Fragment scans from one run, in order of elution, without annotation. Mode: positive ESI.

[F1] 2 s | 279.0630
INTENSE, above 30% of base peak: 201.0466
MODERATE, 5-30%: 202.0516
FAINT, below 5%: 173.0517

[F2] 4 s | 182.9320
INTENSE, above 30% of base peak: 56.9436; 97.9667; 97.9731; 100.9354
MODERATE, 5-30%: 98.9654; 124.8930
FAINT, below 5%: 99.0062; 142.9037

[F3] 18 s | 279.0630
INTENSE, above 30% of base peak: 201.0482
MODERATE, 5-30%: 202.0513

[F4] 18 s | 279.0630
INTENSE, above 30% of base peak: 201.0475
MODERATE, 5-30%: 202.0494
FAINT, below 5%: 173.0515; 202.0611

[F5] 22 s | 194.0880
INTENSE, above 30% of base peak: 107.0482; 107.0533; 135.0439
MODERATE, 5-30%: 77.0431; 82.9812; 106.0696; 108.0585; 108.0645; 110.0824; 134.0971; 136.0461; 149.0236
FAINT, below 5%: 69.9334

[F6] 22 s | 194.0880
INTENSE, above 30% of base peak: 107.0483; 107.0545; 135.0435
MODERATE, 5-30%: 91.0593; 94.8976; 112.9526; 130.0615; 135.0037; 136.0429
FAINT, below 5%: 89.0389; 131.0863; 136.0517; 148.0896

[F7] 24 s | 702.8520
INTENSE, above 30% of base peak: 226.9538; 362.9305; 430.9078
MODERATE, 5-30%: 294.9435
FAINT, below 5%: 430.8773; 430.9922; 431.9371; 498.9033; 520.9539; 531.8052

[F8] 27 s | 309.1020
INTENSE, above 30% of base peak: 209.8748; 250.9008
MODERATE, 5-30%: 85.0334; 97.0274; 109.0279; 127.0376; 130.0502; 139.0576; 142.0567; 146.0612; 160.0737; 162.0575; 162.0919; 164.8748; 170.0064; 176.0743; 182.0878; 192.0645; 192.8625; 194.0840; 208.0519; 208.0600; 208.9041; 210.8951; 210.9278; 226.0806; 226.9287; 232.9400; 250.8771; 254.9140; 256.0976; 274.1088
FAINT, below 5%: 131.0457; 180.0668; 254.8570

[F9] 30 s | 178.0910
INTENSE, above 30% of base peak: 91.0543
MODERATE, 5-30%: 77.0312; 92.9640; 96.9039; 96.9326; 96.9417; 119.0468; 119.0520; 119.0665; 123.0588; 133.0659; 135.0021

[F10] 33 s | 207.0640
INTENSE, above 30% of base peak: 84.9625
MODERATE, 5-30%: 84.9565; 92.9451; 104.9584; 107.0528; 120.9536; 120.9649; 145.9139
FAINT, below 5%: 105.0709; 121.0328; 124.9994; 148.9456; 161.0217

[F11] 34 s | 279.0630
INTENSE, above 30% of base peak: 201.0465
MODERATE, 5-30%: 173.0566; 202.0506

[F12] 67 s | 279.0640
INTENSE, above 30% of base peak: 201.0467
MODERATE, 5-30%: 202.0501
FAINT, below 5%: 173.0559

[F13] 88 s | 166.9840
INTENSE, above 30% of base peak: 84.9579; 84.9639
MODERATE, 5-30%: 133.0161
FAINT, below 5%: 80.9376; 93.0540; 133.0118

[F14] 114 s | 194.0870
INTENSE, above 30% of base peak: 107.0477; 135.0426; 135.0513
MODERATE, 5-30%: 84.9350; 105.0683; 107.0045; 107.0539; 109.0448; 109.0499; 109.9217; 112.0112; 118.9144; 134.1043; 136.0494; 149.1151

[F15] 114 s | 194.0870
INTENSE, above 30% of base peak: 107.0492; 135.0404; 135.0494
MODERATE, 5-30%: 96.0651; 108.0523; 134.9969; 157.9648; 166.1423
FAINT, below 5%: 58.0688; 137.8927

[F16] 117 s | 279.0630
INTENSE, above 30% of base peak: 201.0462
MODERATE, 5-30%: 202.0501
FAINT, below 5%: 173.0515

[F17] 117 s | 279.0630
INTENSE, above 30% of base peak: 201.0473
MODERATE, 5-30%: 202.0508
FAINT, below 5%: 173.0509

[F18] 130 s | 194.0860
INTENSE, above 30% of base peak: 107.0515; 135.0464
MODERATE, 5-30%: 68.9424; 82.9443; 83.9542; 99.0000; 105.0172; 108.0537; 111.9672; 132.0622; 135.0387; 135.0880; 136.0451

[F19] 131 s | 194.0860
INTENSE, above 30% of base peak: 107.0480; 107.0549; 135.0438
MODERATE, 5-30%: 65.9435; 67.0539; 107.0435; 108.0485; 112.0047; 116.9934; 133.0374; 135.1002
FAINT, below 5%: 134.0941; 135.0735

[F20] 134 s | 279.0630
INTENSE, above 30% of base peak: 201.0465
MODERATE, 5-30%: 202.0514

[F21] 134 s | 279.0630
INTENSE, above 30% of base peak: 201.0469
MODERATE, 5-30%: 202.0519

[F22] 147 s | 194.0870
INTENSE, above 30% of base peak: 135.0470
MODERATE, 5-30%: 77.0412; 107.0479; 107.0541; 108.0873; 125.9706; 136.0479
FAINT, below 5%: 58.0657; 70.9421; 70.9839; 108.0458; 128.9820

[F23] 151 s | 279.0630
INTENSE, above 30% of base peak: 201.0463
MODERATE, 5-30%: 173.0517; 202.0574

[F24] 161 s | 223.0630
INTENSE, above 30% of base peak: 97.9725
MODERATE, 5-30%: 96.9400; 97.9444; 100.9295; 107.0842; 121.0124; 122.9498; 136.0628; 137.9619; 137.9698; 140.8940; 140.9599; 141.9420; 149.0955; 162.1051; 182.0924; 182.9046; 207.0323
FAINT, below 5%: 84.9580; 99.9317; 106.0647; 124.9630; 141.9291; 141.9551; 161.0186

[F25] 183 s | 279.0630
INTENSE, above 30% of base peak: 201.0466
MODERATE, 5-30%: 202.0495

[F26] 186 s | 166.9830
INTENSE, above 30% of base peak: 84.9583; 84.9651
MODERATE, 5-30%: 84.9691; 144.0833; 152.0260
FAINT, below 5%: 85.9838; 107.0863; 120.0785

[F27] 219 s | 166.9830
INTENSE, above 30% of base peak: 84.9575; 84.9626
MODERATE, 5-30%: 84.9347
FAINT, below 5%: 139.0561

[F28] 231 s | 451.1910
INTENSE, above 30% of base peak: 352.9706; 393.2093
MODERATE, 5-30%: 112.1160; 174.0362; 216.0549; 219.1535; 259.8837; 280.0914; 301.0755; 301.8371; 329.2100; 331.9096; 394.2165

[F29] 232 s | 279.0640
INTENSE, above 30% of base peak: 201.0467
MODERATE, 5-30%: 173.0518; 202.0490

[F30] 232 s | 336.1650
INTENSE, above 30% of base peak: 107.0603; 124.0859; 145.0818; 148.0861; 167.0388; 172.0902; 173.0849; 189.1130; 208.9508; 213.1199; 214.1202; 237.0735; 262.0407
MODERATE, 5-30%: 172.0821; 207.0269; 213.1009; 230.1444; 237.1065; 254.0430; 254.9477; 255.1264; 255.1427; 307.2160; 319.1219; 319.1505

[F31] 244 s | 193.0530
INTENSE, above 30% of base peak: 107.0519; 135.0443
MODERATE, 5-30%: 77.0136; 77.0376; 79.0530; 82.9432; 96.0419; 107.0458; 112.0048; 114.9551; 118.0726; 121.0982; 135.0934

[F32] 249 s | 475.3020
INTENSE, above 30% of base peak: 222.0495; 262.0010; 307.0443; 314.9973; 347.9771; 349.0020; 404.1475

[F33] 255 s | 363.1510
INTENSE, above 30% of base peak: 116.9319; 149.0632; 158.0826; 170.9942; 183.0877; 196.9100; 218.9624; 236.8570; 237.0593; 247.1097; 249.1046; 284.8711; 305.1364; 306.1284; 323.1102; 323.1476; 345.1644; 346.1782

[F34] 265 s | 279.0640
INTENSE, above 30% of base peak: 201.0465
MODERATE, 5-30%: 202.0537

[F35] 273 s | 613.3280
INTENSE, above 30% of base peak: 514.6074; 584.3799; 592.7079; 610.8596
MODERATE, 5-30%: 309.0220; 322.8058; 358.0666; 517.0291; 551.6959; 602.1955

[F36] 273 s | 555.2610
INTENSE, above 30% of base peak: 168.9324; 193.1092; 427.8227; 431.9309
MODERATE, 5-30%: 182.9060; 253.0598; 324.1194; 424.9637; 473.9395; 491.6983

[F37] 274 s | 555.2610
INTENSE, above 30% of base peak: 175.0355; 189.9379; 199.1751; 243.9421; 278.1557; 328.9863; 333.0338; 358.9718; 365.8658; 370.8817; 384.9813; 421.0642; 437.9488; 459.3739; 481.1183; 495.1661

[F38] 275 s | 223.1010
INTENSE, above 30% of base peak: 97.9637; 97.9728
MODERATE, 5-30%: 56.9439; 92.9749; 93.9739; 96.9374; 96.9775; 97.9447; 98.9342; 100.9317; 103.9629; 114.9528; 120.0803; 122.9720; 124.8944; 137.9626; 140.9590; 141.9377; 141.9632; 182.0009; 186.1284; 204.9701
FAINT, below 5%: 95.9711; 109.0594; 128.9751; 162.1108

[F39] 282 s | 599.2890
INTENSE, above 30% of base peak: 98.9860; 223.8908; 301.0876; 317.0632; 347.9486; 354.9188; 355.1188; 390.8065; 466.8629; 481.1982; 512.2448; 513.9600; 518.1248; 520.0925; 555.0118; 583.0091

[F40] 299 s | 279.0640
INTENSE, above 30% of base peak: 201.0459
FAINT, below 5%: 173.0520; 202.0507

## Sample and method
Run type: blank
Study: CoverCrop RootExudates LCMS/MS DDA
Tags: cover crops
MassIVE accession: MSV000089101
